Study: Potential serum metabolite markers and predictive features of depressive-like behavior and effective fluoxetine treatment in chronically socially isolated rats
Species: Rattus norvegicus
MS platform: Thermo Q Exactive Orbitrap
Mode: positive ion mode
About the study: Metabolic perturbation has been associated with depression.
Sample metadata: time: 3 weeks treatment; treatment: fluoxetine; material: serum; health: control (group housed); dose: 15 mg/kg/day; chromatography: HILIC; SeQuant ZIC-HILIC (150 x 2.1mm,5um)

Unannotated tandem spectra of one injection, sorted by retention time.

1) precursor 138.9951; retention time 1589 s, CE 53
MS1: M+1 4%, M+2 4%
61.593 756
101.865 969
123.758 982
130.025 962
133.473 999

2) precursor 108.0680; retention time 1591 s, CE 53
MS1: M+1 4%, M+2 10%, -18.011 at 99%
50.284 798
55.602 755
61.609 709
70.021 985
98.715 999
98.781 953

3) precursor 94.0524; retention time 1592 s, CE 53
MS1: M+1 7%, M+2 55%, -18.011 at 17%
51.615 778
56.877 849
70.444 999
80.849 839
82.763 840

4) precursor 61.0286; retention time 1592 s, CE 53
51.075 999

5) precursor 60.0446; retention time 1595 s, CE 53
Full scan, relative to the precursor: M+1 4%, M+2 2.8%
60.045 349
60.056 999
60.081 277

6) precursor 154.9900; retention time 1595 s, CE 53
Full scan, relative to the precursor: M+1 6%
53.883 621
63.926 745
69.353 676
71.983 792
73.310 709
83.709 775
111.092 999

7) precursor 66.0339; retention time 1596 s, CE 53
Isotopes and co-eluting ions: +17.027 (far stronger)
53.552 58
62.175 70
64.060 55
66.034 999

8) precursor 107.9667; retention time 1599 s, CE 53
64.201 986
87.391 999

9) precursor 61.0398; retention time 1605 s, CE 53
50.215 21
51.933 23
61.040 999

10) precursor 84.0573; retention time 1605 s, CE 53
56.050 999
67.048 350

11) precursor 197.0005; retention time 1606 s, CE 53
51.836 404
57.680 439
72.938 999
77.791 455
80.368 480
81.886 457
104.862 617
113.346 535

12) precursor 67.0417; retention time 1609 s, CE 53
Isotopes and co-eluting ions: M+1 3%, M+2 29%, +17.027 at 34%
50.509 761
53.150 708
53.176 999
57.501 911
59.421 941
62.365 795
65.515 924

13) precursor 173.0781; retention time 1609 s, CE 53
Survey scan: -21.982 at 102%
55.093 372
63.631 416
86.097 999
91.951 640
107.629 436
107.795 399
140.351 438
144.169 432

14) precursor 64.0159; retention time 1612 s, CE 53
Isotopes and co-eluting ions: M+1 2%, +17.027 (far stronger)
64.019 999

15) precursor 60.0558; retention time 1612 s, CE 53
60.045 465
60.056 999
60.081 313

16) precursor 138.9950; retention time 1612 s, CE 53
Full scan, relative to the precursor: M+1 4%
59.965 789
73.069 911
105.107 886
121.040 999

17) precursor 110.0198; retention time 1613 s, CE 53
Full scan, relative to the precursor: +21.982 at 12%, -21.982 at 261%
61.524 822
66.011 867
78.102 999

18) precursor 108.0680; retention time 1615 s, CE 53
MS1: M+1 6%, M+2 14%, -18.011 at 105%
54.165 791
54.256 812
54.274 785
63.315 859
63.411 816
63.414 796
67.308 930
69.994 830
75.111 819
91.549 799
94.906 999

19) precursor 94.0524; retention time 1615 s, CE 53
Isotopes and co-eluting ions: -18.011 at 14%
55.223 817
58.985 784
78.898 999

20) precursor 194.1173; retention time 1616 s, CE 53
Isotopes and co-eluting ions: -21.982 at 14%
68.177 288
88.307 342
105.817 278
107.050 999
108.308 359
135.045 430

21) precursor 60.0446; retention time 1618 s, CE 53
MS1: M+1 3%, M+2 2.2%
60.045 485
60.056 999
60.081 289

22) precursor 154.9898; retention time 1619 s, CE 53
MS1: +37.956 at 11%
63.838 742
76.554 859
76.900 894
117.253 860
150.248 999

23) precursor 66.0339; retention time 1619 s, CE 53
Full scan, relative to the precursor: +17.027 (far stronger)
50.572 54
51.812 54
53.079 43
53.171 52
53.247 44
53.691 48
53.734 52
54.944 43
56.197 46
56.804 52
56.913 43
57.020 49
57.923 46
59.101 49
59.740 57
60.668 46
62.190 47
62.407 51
66.034 999

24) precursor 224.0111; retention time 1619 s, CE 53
53.079 49
56.943 759
72.034 62
72.937 999
90.948 220
91.950 62
113.964 533
116.062 77
125.015 906
131.975 425
154.990 84
159.970 212
207.059 105

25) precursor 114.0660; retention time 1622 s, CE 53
66.044 487
114.067 999

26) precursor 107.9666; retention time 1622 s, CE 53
60.100 916
71.830 813
77.127 959
92.421 833
95.351 848
101.683 999

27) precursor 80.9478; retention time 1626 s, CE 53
53.998 171
54.034 999
70.940 32

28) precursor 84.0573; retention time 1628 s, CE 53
56.050 999
66.895 475
74.097 509

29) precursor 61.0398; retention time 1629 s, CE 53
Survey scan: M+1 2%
56.687 23
58.894 20
61.040 999

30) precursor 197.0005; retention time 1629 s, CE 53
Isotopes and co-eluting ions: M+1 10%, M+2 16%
52.129 424
53.512 484
54.523 396
70.987 463
72.937 999
80.357 460
83.113 677
148.431 604

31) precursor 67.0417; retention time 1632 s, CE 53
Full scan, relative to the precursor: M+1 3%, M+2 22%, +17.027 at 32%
54.929 999

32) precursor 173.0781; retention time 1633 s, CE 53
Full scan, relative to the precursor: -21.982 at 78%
54.835 389
64.107 385
66.118 377
76.758 403
86.097 999
86.304 389
115.008 418
152.241 456

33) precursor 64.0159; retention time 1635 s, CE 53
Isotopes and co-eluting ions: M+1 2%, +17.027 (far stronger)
56.694 425
64.019 999

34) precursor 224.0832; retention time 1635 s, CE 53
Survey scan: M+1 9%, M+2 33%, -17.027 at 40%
55.935 183
56.943 999
72.937 875
90.948 211
113.964 461
125.016 658
131.975 325
138.970 83
153.070 129
159.970 234
207.058 127

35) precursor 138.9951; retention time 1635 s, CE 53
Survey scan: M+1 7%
74.647 919
78.219 999

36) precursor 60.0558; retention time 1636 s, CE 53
58.970 8
59.940 7
60.045 753
60.056 999
60.081 307

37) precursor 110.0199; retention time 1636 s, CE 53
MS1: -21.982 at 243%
51.591 621
70.503 732
73.750 999
81.263 749
92.227 737

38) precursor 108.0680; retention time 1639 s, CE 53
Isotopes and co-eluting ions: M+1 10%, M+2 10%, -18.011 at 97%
50.046 861
97.573 999
98.589 873

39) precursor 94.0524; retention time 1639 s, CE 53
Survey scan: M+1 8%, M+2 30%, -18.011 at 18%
50.068 733
54.034 754
79.126 967
83.838 999
89.721 867

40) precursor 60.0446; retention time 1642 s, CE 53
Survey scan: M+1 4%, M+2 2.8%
59.889 10
60.045 879
60.056 999
60.081 305

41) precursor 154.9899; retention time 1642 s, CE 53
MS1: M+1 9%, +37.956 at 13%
56.877 711
57.561 721
69.187 814
126.861 927
132.533 945
145.214 999

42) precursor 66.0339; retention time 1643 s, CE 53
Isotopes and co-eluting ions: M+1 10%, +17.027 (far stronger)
50.553 42
55.553 53
58.624 49
59.803 44
61.736 60
66.034 999

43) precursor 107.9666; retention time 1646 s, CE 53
53.916 804
56.953 771
75.526 761
79.415 889
91.951 999

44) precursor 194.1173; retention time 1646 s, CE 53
91.951 304
95.050 254
97.075 223
107.050 999

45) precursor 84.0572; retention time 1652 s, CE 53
52.972 569
53.039 538
56.050 999
75.909 664

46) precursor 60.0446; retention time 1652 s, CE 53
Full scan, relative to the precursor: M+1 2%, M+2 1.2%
50.735 987
53.676 999

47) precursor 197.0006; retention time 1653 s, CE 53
66.372 631
72.937 999
77.864 592
157.405 650
167.577 725

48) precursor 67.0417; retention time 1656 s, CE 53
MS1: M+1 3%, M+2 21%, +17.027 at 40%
51.612 999
58.131 920
60.111 934

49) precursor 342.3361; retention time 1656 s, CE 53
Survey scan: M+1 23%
51.070 486
57.070 534
62.014 541
63.078 519
91.951 551
283.265 718
342.340 999

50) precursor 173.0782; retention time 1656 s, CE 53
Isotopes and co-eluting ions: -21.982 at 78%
71.444 626
76.760 650
78.439 887
86.097 999
90.651 746
93.814 769
93.887 730
103.055 577
111.397 679

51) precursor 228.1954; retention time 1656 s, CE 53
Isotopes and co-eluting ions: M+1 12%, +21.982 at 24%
55.280 713
58.707 644
61.517 844
68.728 781
82.918 916
91.952 995
146.263 999
178.451 961
